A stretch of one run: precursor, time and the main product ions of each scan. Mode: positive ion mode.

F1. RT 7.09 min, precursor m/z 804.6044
177.1149 13
184.0758 8
203.1852 9
211.0974 13
227.1301 10
233.1536 8
263.0997 9
333.7626 8
337.1088 9
365.1364 19
367.1578 9
369.2292 10
379.3378 8
388.4647 8
439.2008 8
475.3365 21
479.3430 9
484.3585 13
489.3251 8
491.3317 41
492.3539 8
659.4046 11
786.5606 8
787.5648 11
789.4951 8
801.4689 32
801.5477 14
804.6103 100

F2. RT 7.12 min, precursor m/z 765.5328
89.0584 3
141.1248 2
169.0836 2
175.0736 2
177.1118 3
196.1246 2
281.1235 2
301.1978 2
338.1050 3
355.2580 2
411.3391 2
417.2195 2
443.2931 3
448.3259 2
449.3003 43
450.3083 18
451.3200 2
463.2547 3
464.2795 3
480.2900 4
481.2801 5
482.2924 2
761.4799 3
761.5896 3
762.5312 3
762.5633 3
763.5084 6
765.5369 100

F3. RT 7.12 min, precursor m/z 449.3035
89.0619 3
121.0977 3
137.0955 3
149.1331 7
169.0834 3
175.1501 3
179.1119 3
189.1642 3
192.1521 3
193.1365 4
205.1187 3
213.1556 3
243.1307 3
253.2048 4
292.2741 3
321.2415 10
387.3113 3
391.1950 3
405.3295 4
411.3716 3
415.3257 8
430.2486 3
431.3529 3
433.3221 4
446.3726 6
447.2746 7
447.3120 14
449.3051 100

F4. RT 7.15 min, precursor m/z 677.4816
89.0598 2
99.1176 1
105.0316 1
133.0789 1
158.9602 1
169.1050 1
177.1038 1
215.1349 1
301.2356 1
334.2809 1
337.1045 19
338.1188 3
365.0833 2
365.1352 29
366.0860 1
366.1408 4
411.3654 1
506.5022 1
517.3065 1
647.5895 1
673.5291 2
674.4365 1
674.4960 1
674.9468 1
675.4181 2
675.4845 2
675.5244 1
677.4823 100

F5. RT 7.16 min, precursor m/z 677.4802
125.0928 1
175.1007 1
203.1133 1
242.2793 1
285.1155 1
337.1049 31
338.0450 1
338.1086 4
339.2798 1
363.2070 1
364.2575 1
364.3940 1
364.8907 1
365.1366 44
366.1390 13
367.1426 2
435.2672 1
488.4779 1
491.3286 1
535.3367 1
634.2559 1
655.2804 1
668.7243 1
673.4346 1
674.5216 2
675.3937 3
675.4595 3
677.4815 100

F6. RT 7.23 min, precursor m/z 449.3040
86.0984 5
127.1149 5
133.0874 7
137.0991 4
139.1072 7
159.1215 4
176.1516 4
199.1356 5
221.1567 7
239.1493 6
292.2125 5
331.2290 4
331.2607 6
393.3534 5
405.3266 5
415.2173 4
415.3640 6
417.3346 5
421.4418 4
429.3690 9
430.3868 7
433.3337 5
433.3864 6
435.3476 7
447.2970 11
447.3425 10
447.3926 6
449.3053 100

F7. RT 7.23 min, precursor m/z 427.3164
83.0499 8
109.0992 15
127.1157 8
145.0980 7
146.1044 7
151.1128 11
157.1031 19
159.1210 9
171.1149 9
189.1286 12
194.1392 8
199.1485 9
227.1826 16
239.1785 13
265.2562 10
289.1848 11
301.1398 9
339.2626 12
371.3069 7
381.3118 23
393.3469 9
409.3294 11
410.3063 14
411.3622 22
411.4227 9
412.3597 9
425.3004 20
427.3160 100

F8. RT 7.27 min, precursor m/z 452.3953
83.0511 7
89.0604 14
99.1219 7
133.0878 13
145.0990 9
151.1494 8
169.1508 7
177.1034 7
177.9957 7
194.1248 7
195.1277 7
214.2576 8
221.1508 9
233.1479 7
239.1497 10
273.2587 7
375.8193 7
391.3421 9
395.3736 9
413.3755 13
414.3438 7
417.2155 7
417.3346 42
432.3408 8
434.3354 9
435.3651 100
436.3694 10
450.2688 6

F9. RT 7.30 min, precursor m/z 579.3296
134.9852 6
145.0025 11
152.9953 13
162.9808 9
170.9805 5
180.9893 41
188.9953 21
191.0098 7
198.9999 5
207.0072 9
216.9904 24
217.9961 5
219.0066 12
235.0025 41
237.0520 6
244.9844 18
262.9954 100
264.0008 9
291.0661 5
319.0584 8
349.1758 7
449.1916 34
450.1909 5
505.2567 27
506.2620 7
523.2604 19
577.3774 8
579.3341 58

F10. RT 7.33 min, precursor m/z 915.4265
179.0671 5
233.0928 1
259.0352 7
315.0971 11
316.0963 1
333.1042 1
371.1154 1
397.1810 2
430.8609 1
443.1829 3
444.1915 2
465.3150 1
471.1748 2
499.2462 4
527.1542 1
527.2349 5
528.2421 1
545.2445 3
546.2611 1
565.9618 1
601.1372 1
601.2072 2
601.3107 100
602.3153 33
603.3167 6
677.9724 2
789.9944 2
913.5589 2

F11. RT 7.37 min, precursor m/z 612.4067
117.0898 54
121.1045 53
145.1003 49
156.0752 31
169.0993 34
186.1234 68
187.1501 49
193.0840 31
213.1132 49
263.0977 33
273.1845 32
302.7011 40
317.1799 37
317.2570 31
365.0244 30
367.6841 34
393.3510 61
397.3443 44
402.8647 32
411.3644 100
449.4026 38
595.4097 41
609.3732 67
609.4135 76
609.4602 58
609.9007 41
610.4061 45
610.4528 76

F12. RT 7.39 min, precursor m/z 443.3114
105.0680 7
111.1145 8
123.0831 14
131.0806 7
135.1128 11
138.9980 8
139.1392 7
153.0959 6
159.0898 7
170.1089 6
178.1692 8
179.1014 6
193.1732 9
201.1661 7
269.1609 6
269.1885 9
285.2185 6
295.2335 13
315.2468 6
321.2237 7
361.2837 6
395.3392 7
409.3510 10
411.3633 7
423.3368 11
425.3374 10
441.3236 74
443.3137 100

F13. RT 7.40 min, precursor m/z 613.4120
99.0742 5
125.0597 6
129.0576 5
145.0885 5
164.9326 4
172.9362 5
173.1320 5
177.0910 4
186.1232 13
215.1384 8
244.1371 5
255.1554 8
269.1949 5
278.2194 5
281.2493 5
293.2112 4
367.1794 4
367.3222 5
407.3587 5
427.3567 5
515.3292 5
527.3741 5
561.2260 6
597.3804 8
610.3963 7
611.1732 5
611.4155 11
613.4211 100

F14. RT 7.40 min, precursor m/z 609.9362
99.0832 41
117.0907 63
128.9561 26
133.0989 41
153.0913 26
161.1356 30
175.1360 45
198.1393 28
199.1505 28
215.1370 67
269.1445 40
273.1888 30
277.2542 39
293.2118 28
295.2195 32
297.2252 36
313.2466 29
319.3115 26
429.3854 36
470.3372 28
477.3608 26
491.3141 35
570.1771 32
591.4338 28
592.4526 28
607.3996 84
608.3882 63
608.4334 100

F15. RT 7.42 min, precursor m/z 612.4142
117.0903 11
137.1058 4
157.1259 5
175.1365 8
180.9793 4
186.1228 5
246.1779 4
311.1580 5
317.1773 9
331.2328 4
365.1366 6
387.2005 4
389.1781 6
427.3390 4
429.3686 6
435.1612 4
445.2802 5
551.3392 4
577.4110 5
593.3115 4
595.3169 5
601.4237 5
609.3538 9
609.3997 15
609.4657 5
609.9523 8
610.4213 7
612.4153 100

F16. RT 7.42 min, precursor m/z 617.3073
85.1045 4
107.0882 4
167.0674 4
175.1531 4
178.8569 4
179.0681 10
223.1311 4
259.0340 9
269.1443 6
275.0324 6
311.2577 4
315.0951 13
389.1682 7
411.3590 4
415.2827 4
441.3325 6
544.2384 5
561.2478 10
569.4253 4
570.2761 4
597.3887 6
613.4268 15
613.9304 11
614.4189 14
614.9356 4
615.3026 5
615.4178 25
617.3050 100

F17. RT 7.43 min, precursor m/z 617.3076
125.0660 2
159.0190 3
175.1066 2
211.1345 2
247.1742 2
253.1414 2
262.1906 2
269.1357 5
275.0317 3
279.2325 2
287.1607 2
307.2255 3
315.0973 9
411.3681 2
426.3569 2
440.3734 2
451.3733 2
519.3262 2
543.2295 2
561.2496 3
562.2557 2
597.4686 2
613.4382 5
614.4130 10
615.3071 2
615.3767 2
615.4459 13
617.3087 100

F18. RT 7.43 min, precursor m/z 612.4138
99.0072 6
99.0805 6
117.0902 11
149.1303 5
175.1307 11
186.1308 11
215.1389 7
255.1002 5
259.0313 7
261.2233 5
267.2007 4
293.2011 4
297.2333 7
305.1552 5
317.1734 8
383.3735 5
389.2678 11
392.2324 6
411.3686 5
427.2770 6
427.3578 4
543.2165 4
593.4286 5
595.3207 8
609.3220 5
609.4130 14
610.4113 5
612.4136 100

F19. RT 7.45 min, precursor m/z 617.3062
149.1318 9
191.1624 5
233.1007 5
239.1462 5
259.0401 10
269.1309 5
275.0284 5
279.1196 5
307.1226 6
315.0961 14
316.0982 10
317.1709 10
319.1886 10
330.1588 5
331.0898 7
332.0970 9
333.1070 7
341.1810 4
367.2218 5
409.3419 4
525.3358 6
561.2479 10
613.3262 4
613.4250 17
613.9109 8
614.4407 19
615.4297 36
617.3050 100

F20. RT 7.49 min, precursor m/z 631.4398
89.0604 6
101.0736 6
125.0574 4
134.0673 4
149.0958 5
165.1405 4
185.1164 3
218.1040 4
221.1569 4
233.1301 4
263.1629 3
276.0880 4
277.2192 5
283.2091 4
297.2405 5
298.2535 4
306.1605 4
316.1571 3
348.2530 3
364.2589 3
375.1865 4
443.3554 4
490.2903 4
585.2870 4
628.4014 6
628.8923 4
629.4172 21
631.4361 100

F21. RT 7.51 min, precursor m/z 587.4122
102.0788 2
107.0841 3
116.0775 2
120.9628 2
129.0983 2
137.1092 2
197.1400 3
210.1329 2
220.1057 2
245.1400 2
261.1223 2
277.2124 2
281.3030 2
283.2614 5
291.1494 3
313.2779 3
325.1949 3
360.1567 2
399.3214 2
411.3629 5
437.1951 2
505.3947 3
519.4260 3
584.4080 4
584.4668 2
585.3987 6
585.4418 10
587.4138 100

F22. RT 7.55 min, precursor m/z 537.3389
101.0698 16
140.0743 11
191.0037 11
211.0944 20
223.0642 16
224.0614 13
225.0421 23
225.1925 11
238.1459 14
249.2257 11
281.0491 14
283.0340 20
283.2589 14
284.2714 16
285.0088 14
299.0640 23
327.2035 12
347.8840 12
355.0742 41
370.2721 11
371.1104 24
373.1124 11
393.2287 21
495.3570 15
499.3479 12
535.3401 27
535.3964 71
537.3383 100

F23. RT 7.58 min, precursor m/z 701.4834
86.0963 2
95.0830 1
99.0758 1
115.0934 2
181.1031 2
184.0740 21
204.1377 1
245.1911 2
262.2091 2
290.0716 1
291.2140 2
300.1753 2
337.0912 1
343.9440 1
349.0627 2
365.1316 3
392.7065 2
402.2418 2
427.3461 2
647.4882 2
681.0740 1
681.4887 2
698.4812 2
698.5411 2
699.0192 2
699.4576 6
699.5208 2
701.4821 100

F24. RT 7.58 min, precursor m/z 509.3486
99.0454 7
115.9648 7
119.0902 6
123.1180 5
133.0889 11
135.1196 5
149.0612 4
151.1483 5
154.1543 4
175.0948 5
227.1372 4
255.2743 5
295.2435 5
401.3332 5
449.3470 7
465.3275 5
466.3356 7
471.3378 6
492.2660 5
493.2585 5
493.4074 10
506.3067 10
506.3549 12
507.2534 7
507.3293 28
507.3719 14
507.4386 5
509.3442 100

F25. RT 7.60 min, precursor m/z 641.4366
89.0631 4
115.0515 3
117.0921 6
133.0808 4
149.1302 4
157.1216 6
165.1230 4
177.0467 3
186.1226 12
215.1466 3
225.1176 3
243.2971 3
257.1921 3
275.1045 5
305.1539 9
337.0932 4
406.1898 4
414.2936 4
485.3704 4
584.8640 3
603.4917 3
630.1830 5
630.4391 9
638.4196 6
638.9515 11
639.4020 6
639.4703 10
641.4340 100

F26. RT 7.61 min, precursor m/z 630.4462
81.0273 20
99.0806 26
117.0905 100
135.1154 20
158.0867 14
175.1331 33
179.1049 18
186.1295 21
215.1446 24
233.1702 34
243.1381 18
244.1680 44
256.1598 19
295.2250 27
343.1793 15
364.1824 16
421.3318 16
447.2939 18
476.3325 15
485.3457 26
487.3257 16
557.3423 15
577.4470 21
609.4493 17
616.3937 15
627.4673 20
628.4298 19
628.4837 22

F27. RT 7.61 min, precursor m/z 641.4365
85.1023 4
117.0886 14
133.0922 5
157.1218 4
163.0745 5
164.9284 4
186.1232 7
189.1115 8
202.9872 4
203.1053 4
215.1431 11
233.1831 4
239.1816 4
273.1853 7
281.2757 4
303.2130 4
305.1646 4
325.1936 4
358.2825 3
505.3369 4
625.4673 6
630.9490 4
638.3815 5
638.5840 5
639.4418 17
639.5004 10
639.6239 4
641.4340 100

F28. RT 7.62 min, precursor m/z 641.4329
81.0304 5
117.0906 8
118.0973 2
142.9499 4
159.1326 2
175.1397 3
201.1519 3
215.1461 5
242.2732 2
244.1667 6
249.1837 3
273.1823 4
299.2621 5
302.6823 3
302.7211 5
325.1954 3
335.3440 3
365.1303 3
370.2282 3
389.2533 4
428.3713 3
451.3116 3
516.3069 3
638.4596 3
638.5362 3
639.3754 4
639.4557 13
641.4348 100

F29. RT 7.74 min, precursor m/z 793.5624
163.0729 8
184.0748 19
185.0743 5
219.0998 8
269.2037 6
311.2770 7
337.0557 5
337.1033 19
365.1355 9
383.2228 5
448.3146 6
449.3212 9
475.2647 7
477.3225 7
479.3309 8
482.3671 6
511.2932 5
538.5245 10
552.4631 6
773.5632 5
789.5011 16
789.6023 11
790.4760 11
790.5713 22
791.3715 6
791.5604 22
791.6722 6
793.5634 100

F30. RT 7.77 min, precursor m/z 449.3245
95.0850 2
97.1023 2
111.0803 3
115.0789 1
125.0601 1
139.1071 2
145.1032 2
176.1122 2
181.0880 2
199.1456 2
226.0573 2
246.9908 2
261.2713 2
305.2135 1
337.2816 3
367.3339 2
413.3534 3
428.3615 3
429.3388 3
431.3454 5
433.3002 2
433.4008 2
435.3192 3
446.3739 2
447.2588 4
447.3202 3
447.3576 3
449.3249 100

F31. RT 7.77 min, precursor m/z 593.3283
85.1026 8
113.0567 8
125.0997 9
149.1004 8
199.1133 8
249.1426 10
257.8852 8
279.2338 18
295.2020 8
313.2706 9
415.3800 13
422.0914 8
454.1972 8
488.8994 9
536.4300 8
537.2658 15
538.2646 8
538.3062 8
555.4602 8
574.4207 9
590.3643 11
590.4085 14
590.4539 10
590.9129 8
591.2108 8
591.3237 40
591.4122 38
593.3317 100

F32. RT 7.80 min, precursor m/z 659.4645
81.0288 8
99.0800 14
115.0742 11
117.0912 100
142.9487 10
157.0877 8
175.1324 50
177.1111 11
186.1252 35
200.8734 8
215.1440 22
227.1281 8
233.1713 9
244.1640 10
262.2001 7
269.1929 10
273.1883 16
275.2071 10
311.2192 8
396.1039 7
639.5081 9
640.5084 9
656.4437 10
656.4767 10
656.5248 20
657.4561 40
657.5273 29
659.4650 31

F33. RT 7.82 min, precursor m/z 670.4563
99.1262 2
117.0904 6
118.0913 3
171.0232 2
175.1316 4
186.1270 5
215.1423 3
233.1754 2
244.1716 3
283.2043 2
313.1966 3
313.2666 2
331.2274 2
353.2221 3
447.2900 3
563.3760 4
619.4016 2
650.9641 2
651.4512 2
666.9505 2
667.3884 2
667.4445 3
667.5205 9
667.9841 8
668.4308 3
668.4915 6
668.5250 7
670.4585 100

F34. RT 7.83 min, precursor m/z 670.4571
99.0798 3
101.0726 6
115.0747 3
117.0910 12
157.1058 3
175.1299 3
186.1247 5
215.1456 10
227.1222 3
231.1624 3
244.1645 8
265.1466 3
273.1775 7
302.2047 3
354.8731 3
389.2542 3
400.2219 3
439.3731 3
469.7668 3
484.4370 2
563.3970 4
621.4122 3
666.7160 4
667.5092 12
667.5539 5
667.9764 7
668.4827 8
670.4532 100

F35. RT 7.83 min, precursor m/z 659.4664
87.0420 13
89.0587 14
115.0791 13
117.0909 100
118.0956 12
157.1036 24
157.1227 17
159.1407 13
175.1353 24
186.1275 25
203.0956 10
215.1440 28
233.1787 24
242.1908 12
262.1939 18
273.1815 13
305.1554 16
331.2347 22
345.1599 13
387.2310 15
425.3138 13
447.2905 20
505.3333 20
621.4251 12
645.5150 11
656.5186 21
657.4456 20
657.4965 44

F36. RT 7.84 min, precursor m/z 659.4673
81.0303 41
99.0803 32
101.0952 22
115.0728 26
117.0893 100
157.1242 27
175.1341 81
177.1228 19
186.1234 71
213.1693 17
215.1468 43
234.1825 21
244.1630 27
262.1988 20
291.2271 18
302.2044 45
305.1599 30
331.2325 22
389.2462 36
429.2844 20
447.2869 41
505.3568 28
563.3687 23
619.3824 17
619.4290 22
656.9910 17
657.3947 27
657.4819 85

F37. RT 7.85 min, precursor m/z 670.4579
117.0902 6
163.1527 2
175.1318 6
186.1257 7
215.1421 2
227.1322 3
244.1668 3
273.1938 5
291.2213 3
302.7088 4
353.2676 3
363.2740 2
387.2357 2
389.2448 5
389.2795 4
415.2419 2
505.3345 3
563.3729 5
621.4185 4
655.4904 2
659.9780 5
667.3751 5
667.5229 9
667.5970 2
667.9823 7
668.4312 6
668.5027 10
670.4587 100

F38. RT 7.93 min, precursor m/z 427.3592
95.0913 10
97.1040 9
109.1054 9
110.1035 14
121.1009 15
135.1160 13
137.0921 13
137.1264 15
187.1542 10
205.1986 14
215.1671 9
219.2153 10
221.1583 11
227.1027 9
231.2081 10
239.2342 9
246.2020 10
277.0685 11
302.3452 10
351.1842 12
407.3397 10
408.3345 13
409.3503 12
411.3282 9
411.3644 16
425.3409 22
425.3749 16
427.3531 100

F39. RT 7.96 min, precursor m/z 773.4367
158.9779 1
248.7627 1
311.2462 1
337.1053 16
338.1118 2
338.1475 1
387.2637 1
428.5093 1
457.3123 2
459.3238 100
460.2610 1
460.3287 31
461.2964 1
461.3289 4
462.3370 1
477.3447 1
478.3161 1
592.4901 1
610.5117 1
769.4690 1
770.5830 2
771.4915 2
771.5734 1

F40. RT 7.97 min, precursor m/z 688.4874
81.0310 28
89.0662 21
91.0783 19
117.0898 100
151.0011 33
155.1033 19
159.0246 22
175.1356 66
186.1256 52
197.0083 32
215.0174 46
215.1432 56
235.1669 30
244.1700 37
251.1255 19
262.1906 20
291.2180 27
302.7100 27
378.3274 21
423.2052 26
459.3067 27
479.2606 76
497.2654 35
633.2901 34
685.4157 23
685.4604 56
685.4920 61
688.4970 41

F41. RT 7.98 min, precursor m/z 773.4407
154.0950 1
161.0638 1
337.1047 19
338.1090 7
455.3482 2
458.7008 1
459.3236 100
460.3283 33
461.3101 3
477.3298 1
478.3415 2
769.5148 1
769.5461 2
770.5428 1
771.4829 1
771.5450 2
773.4518 2

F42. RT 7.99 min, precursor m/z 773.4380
173.0997 2
177.1136 4
262.1418 2
337.1033 18
337.1388 3
337.2438 2
338.1040 6
350.2860 2
365.1332 2
419.3290 2
457.3576 2
457.7919 2
458.3184 2
459.3240 100
460.3279 34
461.3075 3
461.3275 3
477.3299 3
610.5037 2
614.5089 2
713.1957 2
769.5059 2
769.5587 5
770.5400 4
770.5880 2
771.5004 2
771.5756 5
773.4487 4

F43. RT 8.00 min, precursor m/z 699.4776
117.0908 7
157.1240 3
175.1362 3
184.0736 3
186.1234 6
206.1533 2
215.1426 4
227.1235 3
233.1792 2
244.1668 6
251.1806 2
273.1878 4
331.2240 3
349.1819 6
371.2439 2
389.2461 2
401.2315 6
505.3384 2
506.3447 2
563.3843 2
621.4182 2
679.4835 3
688.4838 4
689.0024 3
696.5552 4
697.0047 13
697.4956 16
699.4797 100

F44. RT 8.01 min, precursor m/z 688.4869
101.0946 20
117.0912 100
124.9401 12
137.1059 15
157.0981 22
175.1320 54
186.1244 54
215.1476 69
233.1741 61
244.1690 47
251.1865 13
273.1844 37
291.2254 18
328.7583 20
332.2361 18
349.2597 20
389.2523 16
407.2983 21
423.3496 14
443.3113 12
448.2908 15
505.3287 14
531.3914 12
545.3665 12
680.4632 12
685.4351 27
686.4304 17
686.4661 14

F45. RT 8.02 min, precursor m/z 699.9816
81.0321 3
115.0811 3
117.0913 7
175.1329 12
184.0768 8
186.1272 4
215.1494 6
233.1777 7
244.1651 6
273.1834 4
291.2180 4
311.2947 6
349.1830 9
401.2345 10
447.2903 6
459.3305 3
505.3355 4
563.3765 5
621.4105 4
661.5391 4
688.4961 4
688.9893 6
696.4752 6
697.0019 14
697.5114 17
697.9426 3
698.0010 10
699.9807 100

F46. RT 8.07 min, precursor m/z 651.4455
87.0450 3
96.0191 2
101.0721 2
133.0848 2
143.1083 4
211.0992 2
311.2920 3
312.1957 2
337.1057 100
338.0074 2
338.0605 2
338.1117 16
339.1179 5
341.2771 2
395.0710 2
395.2064 3
395.3565 2
397.4021 2
477.3598 2
537.3776 2
561.3610 2
613.4180 2
646.3315 3
648.3531 2
648.4896 2
649.3618 2
649.4419 9
651.4507 16

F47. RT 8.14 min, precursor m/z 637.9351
87.0449 50
117.0921 11
123.1183 13
161.0416 11
187.1239 14
200.1216 22
203.1300 15
206.1435 12
229.1446 25
241.1768 17
258.1595 17
265.1819 12
308.2882 12
313.2880 12
317.1802 12
337.1002 13
337.2349 11
366.1316 12
514.3580 12
559.3151 12
602.5211 13
617.4047 35
617.9186 14
634.4382 23
635.4147 70
635.4506 100
635.9590 16
637.9303 89

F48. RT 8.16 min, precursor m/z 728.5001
87.0414 4
117.0914 11
175.1324 10
186.1216 4
215.1489 4
233.1779 5
244.1712 6
253.8457 3
312.2263 2
360.2215 2
371.2401 2
423.3599 2
449.3268 3
505.3262 3
563.3776 3
619.3510 2
679.4620 5
717.5018 5
724.5019 3
724.6059 8
724.9689 4
725.4234 4
725.4969 8
725.5495 6
725.6001 10
726.0159 15
726.5316 16
728.5019 100

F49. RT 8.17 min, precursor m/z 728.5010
81.0298 4
99.0821 3
101.0948 2
117.0885 5
121.1003 3
157.1238 3
175.1342 3
186.1254 5
215.1430 6
233.1738 5
244.1670 5
298.3130 3
302.2133 8
413.2892 4
679.4588 3
693.2731 2
718.0120 5
724.4515 3
724.6033 4
725.4108 4
725.4830 6
725.5447 4
725.6019 3
725.8215 3
726.0159 12
726.4524 3
726.5262 17
728.4987 100

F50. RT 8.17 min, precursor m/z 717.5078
90.9735 9
101.0959 9
117.0904 100
133.0878 15
157.1056 20
165.0193 8
175.1328 29
184.0709 16
186.1250 43
187.1286 8
208.7630 9
215.1482 25
233.1775 34
251.1909 10
291.2158 11
331.2118 14
332.2238 9
349.2364 10
407.3100 10
445.2786 11
487.3234 8
509.4077 11
563.3840 9
564.3883 9
699.4069 11
715.4605 12
715.5312 31
717.5183 19

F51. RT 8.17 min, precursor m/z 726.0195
87.0430 32
108.0854 25
117.0911 57
166.1262 15
175.1339 35
186.1241 33
215.1445 41
233.1748 58
244.1639 30
296.9039 12
311.2115 24
331.2320 22
331.7346 19
337.1030 34
349.2620 25
371.2356 12
389.2795 15
423.3581 22
505.3305 17
593.3305 22
701.2253 17
717.5102 34
723.3965 100
723.4994 46
723.6064 28
724.4017 58
724.4800 40
726.0162 98

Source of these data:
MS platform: maXis
Run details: run type: blank
Title: Danone fermentation study
Keywords: fecal, fermentation, fermented foods
